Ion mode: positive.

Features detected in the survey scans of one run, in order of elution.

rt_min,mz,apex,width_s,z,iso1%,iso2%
15.40,624.620,6.3e1,3,-,-,-
15.40,394.335,4.7e1,5,-,-,-
15.40,489.325,4.6e1,9,-,-,-
15.40,804.578,3.5e1,5,-,-,-
15.40,338.341,3.5e1,4,-,-,-
15.41,566.541,1.2e2,10,-,-,-
15.41,535.485,1.2e2,17,-,-,-
15.41,542.431,1.1e2,19,-,-,-
15.41,467.414,7.1e1,9,-,-,-
15.41,559.476,6.5e1,7,-,-,-
15.41,633.574,5.6e1,7,-,-,-
15.42,580.558,1.3e2,17,-,-,-
15.42,245.879,6.4e1,15,-,-,-
15.42,664.626,6.1e1,5,-,-,-
15.42,607.575,5.5e1,11,-,-,-
15.42,603.534,5.4e1,3,-,-,-
15.42,577.380,4.6e1,9,-,-,-
15.42,415.290,4.3e1,13,-,-,-
15.42,621.245,4.1e1,4,-,-,-
15.42,747.550,4.0e1,5,-,-,-
15.42,569.572,3.9e1,8,-,-,-
15.42,428.407,3.6e1,14,-,-,-
15.42,549.504,1.0e2,16,-,-,-
15.42,702.513,9.7e1,19,1,51,33
15.42,493.441,8.0e1,17,-,-,-
15.42,648.613,7.6e1,12,-,-,-
15.42,421.338,6.5e1,10,-,-,-
15.42,554.433,6.3e1,4,-,-,-
15.42,489.406,5.4e1,5,-,-,-
15.42,485.476,4.9e1,4,-,-,-
15.42,623.606,4.7e1,7,-,-,-
15.42,500.400,4.4e1,9,-,-,-
15.42,675.635,4.0e1,14,-,-,-
15.43,584.476,1.0e2,8,-,-,-
15.43,470.455,9.6e1,13,1,40,-
15.43,401.281,9.5e1,12,-,-,-
15.43,646.592,7.6e1,5,-,-,-
15.43,436.370,7.2e1,9,-,-,-
15.43,579.537,6.8e1,4,-,-,-
15.43,662.622,6.8e1,5,-,-,-
15.43,545.461,6.6e1,10,-,-,-
15.43,379.299,5.3e1,7,-,-,-
15.43,616.437,5.2e1,7,-,-,-
15.43,453.781,4.8e1,6,-,-,-
15.43,433.337,4.7e1,9,-,-,-
15.43,611.481,4.4e1,5,-,-,-
15.43,409.348,3.8e1,8,-,-,-
15.43,716.522,3.6e1,4,-,-,-
15.44,590.536,1.1e2,8,-,-,-
15.44,223.989,1.0e2,3,1,22,-
15.44,485.376,7.8e1,5,-,-,-
15.44,650.623,6.1e1,2,-,-,-
15.44,661.616,4.3e1,10,-,-,-
15.44,434.353,3.9e1,4,-,-,-
15.44,377.314,3.4e1,4,-,-,-
15.45,540.529,1.3e2,14,-,-,-
15.45,608.580,1.1e2,6,1,55,-
15.45,511.485,9.6e1,15,-,-,-
15.45,456.441,6.9e1,21,-,-,-
15.45,450.395,6.2e1,13,-,-,-
15.45,499.487,5.7e1,10,-,-,-
15.45,473.348,5.6e1,4,-,-,-
15.45,659.498,5.6e1,7,-,-,-
15.45,515.403,5.1e1,4,-,-,-
15.45,658.610,4.6e1,5,-,-,-
15.45,665.649,3.7e1,4,-,-,-
15.45,707.477,3.4e1,6,-,-,-
15.45,528.531,3.3e1,6,-,-,-
15.46,615.484,9.6e1,3,-,-,-
15.46,563.510,9.6e1,5,-,-,-
15.46,547.480,8.2e1,12,-,-,-
15.46,145.957,7.6e1,22,-,-,-
15.46,575.517,7.2e1,3,-,-,-
15.46,605.556,6.2e1,6,-,-,-
15.46,635.603,5.9e1,14,-,-,-
15.46,640.556,5.8e1,12,-,-,-
15.46,682.597,5.4e1,5,-,-,-
15.46,457.329,5.1e1,5,-,-,-
15.46,672.619,4.6e1,6,-,-,-
15.46,778.509,3.5e1,4,-,-,-
15.47,614.471,1.3e2,5,-,-,-
15.47,452.391,1.2e2,7,-,-,-
15.47,594.573,1.2e2,23,1,50,-
15.47,424.359,8.7e1,22,-,-,-
15.47,527.524,4.9e1,7,-,-,-
15.47,647.600,4.7e1,6,-,-,-
15.47,172.987,4.1e1,11,-,-,-
15.47,751.494,3.6e1,6,-,-,-
15.47,663.634,3.6e1,7,-,-,-
15.47,700.647,3.4e1,4,-,-,-
15.47,484.472,9.7e1,14,-,-,-
15.47,637.619,4.8e1,8,-,-,-
15.47,542.565,3.5e1,8,-,-,-
15.48,440.349,1.3e2,6,-,-,-
15.48,223.987,1.1e2,35,-,-,-
15.48,575.506,8.3e1,5,-,-,-
15.48,559.473,7.5e1,5,-,-,-
15.48,422.362,7.4e1,7,-,-,-
15.48,469.434,6.5e1,7,-,-,-
15.48,746.531,6.2e1,6,-,-,-
